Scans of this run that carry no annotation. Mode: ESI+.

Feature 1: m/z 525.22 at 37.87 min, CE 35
297.12(108);298.29(129);316.73(87);317.85(54);327.14(50);363.44(77);377.31(59);393.76(65);405.23(66);413.10(104);436.26(46);441.34(75);444.15(80);445.61(81);451.83(158);470.30(45);471.75(180);475.26(100);481.52(48);487.20(46);507.19(999);516.20(172)

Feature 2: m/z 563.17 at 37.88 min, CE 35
401.10(999);472.99(25);497.01(13);515.14(14);527.26(17);544.59(13);545.30(40)

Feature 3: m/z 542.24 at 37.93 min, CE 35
213.12(286);308.51(68);309.17(347);325.15(123);326.06(140);327.11(163);343.96(330);345.06(382);362.90(471);368.64(97);379.85(68);429.01(119);458.39(76);468.48(67);470.94(355);489.09(663);506.83(999);523.19(129);524.36(954);525.06(166);532.41(92);533.53(129)

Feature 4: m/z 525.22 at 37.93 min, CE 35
193.05(160);252.22(84);295.24(92);296.12(145);297.10(205);298.11(112);332.92(92);353.20(87);370.41(79);371.68(87);378.37(149);405.06(128);463.48(75);465.25(94);475.22(163);481.18(75);489.45(184);494.92(114);507.33(999);508.38(269);513.16(171);516.00(102)

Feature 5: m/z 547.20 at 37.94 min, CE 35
223.05(84);263.12(102);264.14(14);385.16(999);487.32(20)

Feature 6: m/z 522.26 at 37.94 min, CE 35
211.14(14);228.00(139);261.92(11);277.03(26);295.18(999);330.18(27);357.15(19);358.12(23);375.19(438);392.14(11);409.18(47);459.14(11);486.70(20);487.30(59);504.23(265);505.26(228)

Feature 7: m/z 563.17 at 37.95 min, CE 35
239.05(22);401.09(999);544.14(12);545.11(17)

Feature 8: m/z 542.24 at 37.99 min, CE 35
164.88(95);213.03(163);291.03(132);309.03(999);326.10(167);327.15(319);344.40(301);345.17(385);360.75(90);362.45(243);363.06(727);380.34(115);429.19(92);461.00(104);471.00(218);488.98(758);500.33(118);506.34(132);507.08(740);508.98(128);524.20(475);525.19(235)

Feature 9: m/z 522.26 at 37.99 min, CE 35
211.02(16);228.00(130);277.11(17);295.09(999);330.19(34);357.24(18);358.21(12);375.14(396);409.24(51);459.20(21);487.16(78);504.26(269);505.30(255)

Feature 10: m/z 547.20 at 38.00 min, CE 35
223.03(77);263.15(63);385.18(999);399.11(11);487.22(14)

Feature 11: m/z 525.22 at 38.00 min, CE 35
193.00(160);205.12(97);296.09(107);297.13(189);298.16(166);321.31(77);327.47(70);359.98(55);376.11(205);388.31(59);410.98(80);423.01(125);445.35(95);456.73(136);475.38(148);478.12(59);480.17(56);490.21(102);507.18(999);508.17(413);512.57(106);514.50(84)

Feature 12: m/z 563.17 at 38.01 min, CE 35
239.06(19);401.18(999);544.33(13);545.17(14)

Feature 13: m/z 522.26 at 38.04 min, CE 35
147.89(13);228.10(145);277.11(11);295.11(999);330.19(20);357.16(19);358.22(17);375.13(412);391.19(11);409.12(49);459.31(20);476.10(10);486.41(10);487.23(59);504.31(306);505.35(233)

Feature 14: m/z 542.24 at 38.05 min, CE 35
229.09(323);309.01(324);310.04(942);328.23(199);344.32(342);345.42(397);346.23(293);362.84(540);363.94(999);381.30(315);428.42(251);429.30(318);461.31(274);462.11(899);489.19(200);490.10(316);507.02(201);507.77(331);524.46(221);525.33(649);531.04(246);534.78(177)

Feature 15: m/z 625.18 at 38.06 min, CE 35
439.07(12);487.20(324);505.21(97);511.26(22);529.14(81);541.20(76);553.28(47);559.14(127);571.30(90);589.16(240);607.09(999)

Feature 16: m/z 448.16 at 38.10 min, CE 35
163.97(14);200.05(43);268.03(57);286.16(77);326.04(15);328.19(121);362.12(27);388.31(38);394.22(66);412.24(238);430.13(999)

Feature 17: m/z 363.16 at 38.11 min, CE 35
195.29(114);200.21(159);232.19(137);237.16(77);273.08(88);281.60(271);291.29(86);295.14(69);300.65(116);306.12(180);309.16(81);320.26(93);327.10(107);339.70(116);341.32(442);343.06(167);344.26(149);345.30(999);346.31(80);347.59(125);353.91(584);354.82(338)

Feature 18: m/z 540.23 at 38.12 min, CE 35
163.03(24);180.92(28);271.24(26);281.45(49);307.01(72);325.01(999);343.09(95);360.62(330);361.47(22);378.14(20);441.26(37);467.34(19);489.35(22);494.07(33);495.93(23);502.57(69);504.13(66);508.97(28);522.52(181);524.94(33);530.07(20);531.34(59)

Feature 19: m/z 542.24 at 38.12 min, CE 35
213.12(289);229.15(144);308.95(480);310.09(952);344.49(222);345.83(504);362.84(641);363.89(999);381.10(456);428.73(370);454.38(170);461.84(510);471.09(209);472.18(417);489.22(222);490.20(813);507.04(220);507.99(549);524.19(255);525.30(443);533.22(201);533.97(275)

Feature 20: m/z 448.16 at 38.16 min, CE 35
164.07(14);200.04(31);222.04(12);250.16(16);268.09(85);286.14(67);326.15(16);328.16(122);344.19(13);388.16(33);394.21(75);412.18(219);430.19(999)

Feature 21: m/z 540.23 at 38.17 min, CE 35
180.99(27);198.70(25);219.17(31);271.18(25);275.94(27);288.25(20);289.12(44);306.97(116);324.98(999);342.96(154);360.39(207);361.05(96);411.47(37);432.26(54);444.66(42);475.40(51);483.18(28);486.67(31);494.31(23);502.65(46);522.44(69);523.27(61)

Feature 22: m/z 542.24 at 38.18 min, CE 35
213.19(187);309.26(243);310.10(457);344.21(183);345.36(391);346.22(201);362.48(235);363.14(194);363.95(541);381.30(299);453.02(243);454.09(256);462.10(455);471.52(316);472.19(383);489.18(844);490.14(999);506.96(166);507.87(492);524.17(218);525.20(361);528.65(151)

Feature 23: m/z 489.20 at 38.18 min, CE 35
165.01(183);178.81(69);182.94(138);235.04(72);279.23(201);285.12(114);307.90(116);309.19(608);327.18(489);355.91(67);372.40(94);376.37(97);399.02(110);435.17(117);453.23(353);459.33(95);465.06(96);467.07(71);471.19(999);475.01(80);479.48(130);480.36(72)

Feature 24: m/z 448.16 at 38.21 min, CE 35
164.07(16);200.05(37);250.07(14);268.04(68);286.07(98);326.10(10);328.05(102);362.19(15);388.25(28);394.17(62);412.15(199);430.15(999)

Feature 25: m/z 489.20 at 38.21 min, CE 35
165.00(301);173.05(75);182.88(107);211.01(53);279.20(126);284.98(132);290.91(113);308.42(197);309.21(429);327.18(442);356.75(53);374.32(111);376.28(67);391.54(81);393.51(72);399.14(61);443.13(54);445.56(64);453.26(108);471.02(999);473.29(64);479.60(99)

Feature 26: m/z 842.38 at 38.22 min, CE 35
352.07(36);370.14(40);430.13(12);532.11(20);576.01(32);651.38(13);678.17(221);696.28(43);705.91(12);756.26(10);804.55(12);806.23(19);824.16(999)

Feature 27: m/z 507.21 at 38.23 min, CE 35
241.13(204);244.20(198);247.22(259);263.10(305);280.26(385);336.23(394);337.13(359);345.17(616);375.15(626);377.87(259);385.96(189);392.18(182);434.06(202);435.36(370);441.13(228);442.19(607);471.04(484);478.76(441);488.25(539);489.28(999);490.42(440);498.09(267)

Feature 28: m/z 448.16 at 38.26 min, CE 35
164.01(20);200.00(47);250.13(11);268.12(79);286.08(68);308.21(11);326.22(19);328.20(113);362.09(12);388.21(41);394.26(53);412.17(242);430.16(999)

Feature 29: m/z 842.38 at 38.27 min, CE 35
268.13(11);352.18(14);370.15(41);430.23(16);516.01(15);532.20(14);576.11(48);678.12(187);696.03(36);824.14(999)

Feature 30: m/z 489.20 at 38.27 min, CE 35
165.01(142);172.98(208);174.04(69);200.99(45);257.32(52);279.20(142);308.97(540);310.08(56);327.12(361);369.19(59);376.42(59);405.15(59);408.02(47);417.44(48);430.26(46);435.06(53);443.22(82);452.38(70);453.09(111);470.06(113);471.27(999);480.21(111)

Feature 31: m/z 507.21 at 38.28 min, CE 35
241.25(106);244.18(139);259.31(159);263.16(233);279.21(215);309.24(302);327.04(152);331.18(236);343.29(139);345.36(265);392.14(278);400.28(131);435.62(135);442.21(195);453.57(267);457.87(141);461.32(251);462.57(211);471.31(120);477.06(118);489.07(999);498.02(171)

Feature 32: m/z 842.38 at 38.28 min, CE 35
370.12(63);430.15(21);516.24(20);517.13(16);531.24(16);555.43(20);577.17(23);667.34(27);678.29(159);679.12(171);696.23(89);699.26(17);706.90(22);744.65(25);752.26(33);770.13(38);782.00(16);802.82(25);806.47(62);823.57(27);824.17(999);825.17(929)

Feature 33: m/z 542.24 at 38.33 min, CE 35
164.98(31);182.94(34);200.88(25);213.14(31);229.14(29);290.74(31);309.00(265);326.98(37);345.04(238);357.23(47);362.85(236);424.21(27);447.84(27);451.82(31);453.08(268);460.83(26);471.10(394);488.99(999);506.05(199);506.96(682);523.75(119);524.71(135)

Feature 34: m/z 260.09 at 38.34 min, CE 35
98.85(11);112.00(13);126.99(21);154.94(14);156.01(16);159.04(15);199.33(28);200.01(199);214.02(16);216.02(999);242.03(105)

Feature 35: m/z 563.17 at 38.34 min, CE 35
245.15(18);302.11(12);398.30(16);400.25(51);401.12(999);415.13(13);448.35(12);462.98(11);469.34(11);473.31(23);482.39(24);503.39(12);526.49(12);543.40(15);544.34(57);545.37(41);552.20(13)

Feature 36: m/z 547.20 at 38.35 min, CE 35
223.08(12);325.20(18);367.27(12);385.14(999);427.26(41);457.18(56);487.17(132);488.16(11);529.15(114)

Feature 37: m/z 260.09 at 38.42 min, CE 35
98.84(12);112.00(13);124.93(11);126.97(26);154.98(17);156.07(14);159.00(13);198.96(16);199.98(202);213.98(19);216.04(999);242.01(105)

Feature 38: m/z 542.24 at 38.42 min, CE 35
244.12(378);245.17(45);247.03(56);290.92(43);309.17(264);327.20(59);343.99(73);344.92(247);357.22(94);362.31(50);363.02(305);417.18(106);453.10(308);458.24(53);468.40(78);471.08(388);488.91(999);506.77(976);523.16(60);524.01(158);524.86(194);526.44(66)

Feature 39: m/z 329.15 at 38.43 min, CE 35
118.90(55);119.92(31);120.95(11);135.96(999);165.94(141);197.01(16);206.04(94);252.92(11);283.14(67);284.17(19);311.37(77);312.11(452);319.79(17);320.65(47)

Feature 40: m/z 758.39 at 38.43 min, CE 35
235.97(13);301.76(11);358.14(999);373.10(19);383.21(30);401.06(39);457.37(24);480.27(11);498.41(14);528.19(13);579.21(100);595.21(30);596.32(20);597.23(153);611.87(11);637.31(23);675.84(11);681.33(11);739.46(26);740.32(34)

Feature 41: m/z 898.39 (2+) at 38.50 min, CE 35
397.18(99);487.24(168);544.20(404);583.21(84);730.28(303);731.39(133);759.44(89);768.50(260);811.04(174);816.12(382);825.02(827);859.28(80);881.09(112);937.44(132);1066.38(479);1067.41(211);1231.42(81);1252.37(999);1253.47(414);1309.45(330);1310.51(244);1346.65(87)

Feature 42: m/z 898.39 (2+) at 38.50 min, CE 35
487.33(158);544.33(308);730.38(287);759.38(71);768.29(227);810.87(94);812.42(61);815.97(238);822.36(83);824.87(452);859.28(72);937.37(124);974.42(44);1066.41(352);1103.38(50);1231.44(51);1234.55(71);1252.38(999);1253.43(98);1309.56(310);1346.44(84);1535.49(90)

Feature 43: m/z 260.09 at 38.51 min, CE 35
111.98(13);126.95(22);154.98(16);156.03(21);158.92(14);199.11(18);199.99(177);214.01(17);216.05(999);242.00(101)

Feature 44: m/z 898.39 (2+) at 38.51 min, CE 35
487.23(182);544.27(433);545.31(90);730.29(425);731.36(136);759.57(92);768.33(165);769.01(143);811.50(119);812.29(95);816.13(300);825.17(750);825.96(105);937.31(100);1066.35(456);1067.47(264);1252.42(999);1253.47(622);1254.50(166);1309.48(345);1310.49(195);1536.64(89)

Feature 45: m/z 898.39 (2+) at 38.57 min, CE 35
397.22(59);487.27(113);544.31(358);730.31(290);759.47(51);768.40(178);810.79(109);812.41(69);816.05(253);822.27(65);824.90(548);859.39(71);880.77(63);937.37(107);1066.38(436);1231.49(60);1234.52(80);1252.41(999);1253.47(58);1309.44(341);1346.47(61);1535.43(93)

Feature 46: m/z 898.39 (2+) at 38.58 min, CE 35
397.12(98);487.23(167);544.22(406);730.26(320);759.54(77);768.52(218);811.12(152);812.50(138);815.85(115);816.57(219);822.33(77);825.08(719);859.26(93);880.52(125);937.38(137);1066.33(385);1067.45(184);1252.40(999);1253.46(418);1309.41(352);1310.57(147);1535.53(84)

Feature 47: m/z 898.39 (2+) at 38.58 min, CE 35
487.20(196);544.24(506);545.27(149);730.30(369);731.35(182);768.65(287);811.08(265);812.09(113);816.12(302);816.85(102);824.89(334);825.50(620);937.41(128);1066.40(447);1067.43(275);1234.29(111);1252.43(999);1253.48(691);1254.39(227);1309.48(329);1310.45(246);1536.59(118)

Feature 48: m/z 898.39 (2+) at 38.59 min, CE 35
487.32(161);544.24(396);545.27(175);730.33(255);731.31(225);768.77(223);811.47(200);812.73(109);816.38(255);817.01(152);825.36(656);826.09(323);1066.39(244);1067.48(351);1068.42(115);1252.35(385);1253.43(999);1254.50(415);1309.44(116);1310.59(390);1311.64(95);1536.55(118)

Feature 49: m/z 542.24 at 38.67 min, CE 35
164.98(72);244.17(99);291.07(47);308.28(75);309.11(851);327.10(48);344.75(477);362.40(192);363.04(999);453.28(265);468.32(56);470.56(50);471.26(380);488.46(200);489.16(897);505.31(67);506.26(125);506.99(735);523.20(116);524.07(168);524.83(188);525.76(54)

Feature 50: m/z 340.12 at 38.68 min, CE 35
121.90(13);199.01(12);201.04(18);233.01(999);250.91(185);277.02(20);322.07(100)

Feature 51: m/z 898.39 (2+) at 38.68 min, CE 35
397.16(70);487.37(82);544.33(287);730.31(287);759.56(65);768.41(171);810.96(134);812.33(78);816.12(194);822.44(60);824.89(490);859.27(71);880.52(48);937.36(113);1066.38(339);1231.50(42);1234.33(83);1252.44(999);1253.48(82);1309.45(359);1346.59(72);1535.72(90)

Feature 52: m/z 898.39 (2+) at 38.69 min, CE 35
397.26(87);487.34(167);544.22(443);545.24(79);730.30(346);731.35(104);759.46(106);768.18(128);811.00(124);816.14(357);824.89(437);825.51(255);859.31(87);880.55(95);1066.41(413);1067.50(146);1234.47(94);1252.39(999);1253.53(474);1309.43(314);1310.46(157);1535.58(91)

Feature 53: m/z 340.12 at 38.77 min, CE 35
121.93(14);198.96(11);201.01(12);233.01(999);250.96(230);276.94(13);322.13(32)

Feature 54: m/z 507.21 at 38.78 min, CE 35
226.04(63);270.24(54);282.69(51);297.36(78);342.33(105);345.26(999);375.36(246);385.59(71);418.30(51);419.20(84);421.92(80);424.02(102);431.37(63);432.26(63);442.62(51);443.75(150);445.75(84);469.16(140);484.42(51);489.22(233);490.42(189);498.07(378)

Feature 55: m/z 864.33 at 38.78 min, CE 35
340.08(782);397.08(225);398.30(143);544.24(158);545.32(156);580.42(111);684.10(308);702.37(417);730.30(205);731.36(159);733.06(263);756.07(182);776.56(116);781.00(148);781.74(107);789.90(186);793.39(150);811.47(215);821.29(115);828.32(366);834.96(128);846.18(999)

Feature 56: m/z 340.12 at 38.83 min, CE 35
121.92(12);199.09(14);201.06(11);232.98(999);250.99(214);277.04(18);304.83(21);322.16(36)

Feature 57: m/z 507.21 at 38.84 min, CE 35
164.90(122);194.99(112);280.13(106);327.39(178);331.11(317);343.23(217);345.18(962);357.33(135);375.17(177);401.17(241);407.22(226);425.89(121);435.34(155);458.76(180);464.34(185);469.33(147);486.13(109);489.23(890);490.26(378);491.24(121);497.77(999);498.72(219)

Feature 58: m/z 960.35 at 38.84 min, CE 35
513.48(134);514.20(140);549.38(131);562.24(214);571.91(362);612.46(999);653.68(156);686.38(403);687.50(531);724.54(179);779.20(568);785.30(210);792.12(233);800.80(955);814.15(291);821.66(193);899.60(906);900.74(536);926.63(169);927.36(428);945.54(298);946.83(638)

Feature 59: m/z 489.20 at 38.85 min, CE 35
164.99(64);253.11(28);257.15(39);268.21(103);285.17(999);309.06(206);318.38(24);324.23(33);326.58(37);327.21(222);342.19(46);373.34(55);422.91(26);430.32(34);435.06(69);443.34(31);444.45(26);453.09(159);453.71(30);454.34(133);471.26(585);479.73(51)

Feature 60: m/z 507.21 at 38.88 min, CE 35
182.89(200);264.92(211);337.42(92);343.24(121);344.25(162);345.28(999);384.47(89);403.03(121);406.38(108);414.54(134);432.11(310);442.75(127);449.30(161);455.76(140);459.32(131);463.36(103);473.44(92);488.37(93);489.28(375);490.34(89);492.30(401);497.82(234)

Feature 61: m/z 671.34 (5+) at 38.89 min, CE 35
350.69(58);432.35(63);595.24(52);607.56(68);616.37(63);642.19(74);644.01(64);653.03(68);660.77(413);661.44(59);700.30(141);770.24(161);781.14(115);800.45(247);802.31(77);804.98(231);809.42(999);819.01(355);825.06(238);863.51(74);873.47(147);879.37(125)

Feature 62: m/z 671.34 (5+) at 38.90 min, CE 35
350.72(67);432.23(105);595.27(72);616.26(98);648.16(69);652.94(89);655.08(83);659.70(79);660.78(316);700.50(138);769.83(128);781.05(107);793.31(71);800.37(300);802.26(110);804.81(280);809.31(999);818.95(380);824.91(213);863.63(95);873.14(100);879.30(199)

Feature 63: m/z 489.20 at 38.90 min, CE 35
165.02(170);183.08(58);257.09(96);268.22(111);285.16(999);309.20(265);324.12(202);327.06(542);342.23(184);345.23(57);373.56(55);383.75(67);410.97(65);413.95(57);423.27(85);435.15(66);439.68(68);445.21(81);453.21(631);454.28(414);471.19(989);480.08(199)

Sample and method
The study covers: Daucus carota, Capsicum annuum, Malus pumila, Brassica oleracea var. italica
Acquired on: LTQ-FT (Thermo Fisher Scientific)
Sample: isolate: KDRI2022_SE62_KP009; organism: Capsicum annuum; tissue: fruit
Dataset: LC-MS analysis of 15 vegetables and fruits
